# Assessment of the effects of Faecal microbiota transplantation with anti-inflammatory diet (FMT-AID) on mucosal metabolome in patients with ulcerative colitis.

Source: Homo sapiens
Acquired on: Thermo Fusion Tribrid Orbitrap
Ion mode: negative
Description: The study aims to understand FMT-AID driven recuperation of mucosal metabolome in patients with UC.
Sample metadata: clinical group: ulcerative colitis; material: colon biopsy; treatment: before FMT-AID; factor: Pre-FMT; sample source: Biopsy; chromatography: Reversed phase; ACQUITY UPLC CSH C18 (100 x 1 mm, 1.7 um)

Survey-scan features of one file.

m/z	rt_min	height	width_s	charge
247.0577	0.80	1.2e5	7	-
439.0783	0.80	9.0e4	7	-
243.9666	0.80	7.1e4	9	-
285.0193	0.83	2.7e5	16	-
140.9765	0.83	2.6e5	10	-
221.9845	0.83	2.5e5	9	-
327.0105	0.83	2.2e5	7	-
164.9571	0.83	2.1e5	7	-
161.0626	0.83	2.0e5	9	-
230.0074	0.83	1.8e5	14	-
480.1135	0.83	1.8e5	5	-
272.0659	0.83	1.6e5	7	-
173.0092	0.83	1.6e5	7	-
171.0775	0.83	1.3e5	7	-
99.0087	0.83	1.1e5	12	-
447.0727	0.83	1.1e5	7	-
259.0127	0.83	1.0e5	39	-
280.0360	0.83	9.9e4	5	-
279.0897	0.83	9.7e4	8	-
551.1480	0.83	8.2e4	7	-
284.0229	0.83	6.0e4	12	-
372.0821	0.86	2.3e5	9	-
261.0201	0.86	2.1e5	7	-
237.9890	0.86	1.9e5	12	-
392.0609	0.86	1.8e5	9	-
233.0070	0.86	1.7e5	7	-
537.0641	0.86	1.5e5	9	-
701.1931	0.86	1.4e5	7	-
395.0601	0.86	1.3e5	7	-
201.0880	0.86	1.2e5	10	-
466.0370	0.86	1.1e5	9	-
185.0223	0.86	1.1e5	7	-
699.1174	0.86	1.1e5	7	-
111.0088	0.86	9.4e4	19	-
293.0287	0.86	8.8e4	10	-
243.0095	0.86	8.7e4	7	-
400.0425	0.86	8.3e4	10	-
534.1354	0.86	8.0e4	7	-
226.9967	0.86	6.5e4	7	-
267.0087	0.86	4.9e4	14	-
145.0142	0.86	4.8e4	11	-
420.0224	0.89	2.1e5	9	-
364.9858	0.89	1.3e5	16	-
336.0622	0.89	1.3e5	10	-
134.8647	0.89	9.7e4	18	-
643.2475	0.89	4.2e4	7	-
136.8631	0.89	3.7e4	16	-
164.8361	0.92	2.9e5	21	-
304.0346	0.92	2.1e5	11	-
259.0310	0.92	1.8e5	37	-
221.8519	0.92	1.7e5	7	1
365.0497	0.92	1.6e5	12	-
342.0715	0.92	1.5e5	19	-
199.7991	0.92	9.4e4	28	-
462.9631	0.92	8.6e4	20	-
527.1032	0.92	8.2e4	14	-
303.0493	0.92	7.5e4	9	-
394.9560	0.92	7.5e4	14	-
492.9334	0.92	6.1e4	11	-
387.0547	0.92	5.4e4	14	-
225.8461	0.92	5.1e4	7	-
330.8799	0.92	4.8e4	12	-
220.9431	0.92	4.0e4	23	-
257.8197	0.92	4.0e4	18	-
363.9897	0.92	3.5e4	11	-
259.0074	0.92	3.2e4	35	-
396.1155	0.92	2.9e4	7	-
187.1089	0.95	2.6e5	12	-
259.0165	0.95	2.1e5	35	-
344.0760	0.95	1.9e5	14	-
177.0404	0.95	1.2e5	16	-
402.0117	0.95	1.1e5	9	-
319.0441	0.95	1.0e5	40	-
304.1157	0.95	9.3e4	14	-
401.0581	0.95	8.7e4	12	-
137.0350	0.95	8.1e4	14	-
195.8040	0.95	7.4e4	18	-
357.0126	0.95	7.3e4	16	-
383.0474	0.95	7.0e4	7	-
232.9026	0.95	6.8e4	12	-
346.0732	0.95	6.5e4	14	-
500.1268	0.95	6.1e4	9	-
163.0247	0.95	6.0e4	19	-
285.0862	0.95	5.9e4	11	-
440.0485	0.95	5.7e4	12	-
152.0023	0.95	5.4e4	21	-
398.8870	0.95	5.1e4	14	-
216.9192	0.95	4.9e4	65	-
273.0024	0.95	4.8e4	25	-
328.0627	0.95	4.2e4	16	-
336.8881	0.95	4.1e4	30	-
431.0449	0.95	4.1e4	7	-
527.0392	0.95	3.9e4	25	-
274.8875	0.95	3.9e4	12	-
290.9454	0.95	3.2e4	27	-
560.9400	0.95	3.0e4	12	-
210.0287	0.95	3.0e4	23	-
176.9402	0.95	2.5e4	11	-
184.0017	0.98	2.3e5	23	-
197.8025	0.98	2.1e5	16	-
198.9176	0.98	1.6e5	35	-
413.0338	0.98	1.4e5	18	-
290.0888	0.98	1.2e5	20	-
326.0655	0.98	1.0e5	21	-
98.9738	0.98	9.3e4	34	-
419.0689	0.98	8.6e4	11	-
252.9055	0.98	6.3e4	32	-
388.0142	0.98	5.8e4	30	-
294.9283	0.98	4.3e4	20	-
513.0805	0.98	3.5e4	23	-
260.7678	0.98	3.3e4	53	-
176.9314	0.98	3.2e4	21	-
399.0221	0.98	3.1e4	28	-
248.9787	0.98	3.1e4	7	-
275.0180	0.98	2.7e4	9	-
163.8469	0.98	2.4e4	16	-
89.2497	0.98	2.4e4	21	-
194.9380	1.01	2.4e5	32	-
568.1296	1.01	2.3e5	20	1
276.9290	1.01	8.6e4	30	-
281.9792	1.01	8.3e4	23	-
284.8433	1.01	6.3e4	30	-
406.0675	1.01	5.4e4	18	-
167.9972	1.01	4.8e4	25	-
194.9516	1.01	4.6e4	18	-
236.0238	1.01	3.6e4	12	-
259.0389	1.01	3.1e4	12	-
343.0208	1.01	2.9e4	23	-
266.9681	1.04	2.3e5	30	-
412.8831	1.04	2.3e5	27	-
133.0110	1.04	1.3e5	5	-
388.0660	1.04	1.3e5	21	-
484.9879	1.04	9.6e4	25	-
504.0537	1.04	7.3e4	18	-
175.0361	1.04	5.8e4	12	-
325.0416	1.04	5.6e4	12	-
593.0905	1.04	5.5e4	21	-
343.0522	1.04	5.2e4	12	-
493.0251	1.04	4.4e4	7	-
133.0090	1.04	3.8e4	12	-
379.9854	1.04	3.7e4	33	-
375.0147	1.04	3.1e4	7	-
550.1193	1.04	3.1e4	14	-
501.0430	1.04	3.0e4	26	-
481.0608	1.04	2.7e4	14	-
158.0142	1.04	2.6e4	9	-
96.9708	1.07	2.4e5	23	-
150.0421	1.07	2.2e5	9	-
241.8165	1.07	1.8e5	41	-
243.0626	1.07	1.7e5	14	-
133.0171	1.07	1.6e5	14	-
351.0385	1.07	1.6e5	12	-
173.8427	1.07	1.2e5	35	-
471.0433	1.07	1.2e5	9	-
261.8054	1.07	1.1e5	39	-
293.8564	1.07	9.2e4	12	-
259.0328	1.07	7.7e4	44	-
295.8531	1.07	7.6e4	12	-
303.0128	1.07	6.7e4	16	-
271.8275	1.07	6.4e4	25	-
133.0179	1.07	6.3e4	14	-
633.0967	1.07	6.1e4	9	-
341.0399	1.07	5.5e4	12	-
332.1106	1.07	5.4e4	9	-
133.0188	1.07	5.3e4	11	-
672.9139	1.07	5.1e4	25	-
297.0710	1.07	5.0e4	9	-
288.0538	1.07	4.5e4	7	-
366.0272	1.07	4.3e4	32	-
194.9522	1.07	4.3e4	19	-
436.9667	1.07	4.1e4	27	-
378.1049	1.07	3.9e4	21	-
446.8966	1.07	3.5e4	32	-
399.0302	1.07	3.4e4	32	-
424.1106	1.07	3.1e4	7	-
387.0019	1.07	2.9e4	28	-
171.8320	1.07	2.8e4	18	-
176.9405	1.07	2.8e4	14	-
314.8967	1.07	2.7e4	27	-
254.0536	1.07	2.7e4	12	-
389.0153	1.07	2.6e4	12	-
257.8796	1.10	2.6e5	14	-
252.9736	1.10	2.6e5	16	-
243.8135	1.10	1.8e5	42	-
259.8763	1.10	1.7e5	12	-
390.9012	1.10	1.5e5	18	-
221.9026	1.10	1.3e5	14	-
333.0279	1.10	1.2e5	12	-
159.0106	1.10	1.2e5	12	-
167.8367	1.10	1.1e5	20	-
217.0831	1.10	9.6e4	7	-
423.0554	1.10	9.2e4	18	-
196.9507	1.10	9.0e4	30	-
238.9773	1.10	9.0e4	16	-
153.8704	1.10	8.9e4	14	-
715.0081	1.10	8.3e4	23	-
169.8336	1.10	7.6e4	21	-
779.0840	1.10	7.5e4	27	-
424.9666	1.10	7.4e4	28	-
357.0134	1.10	7.2e4	28	-
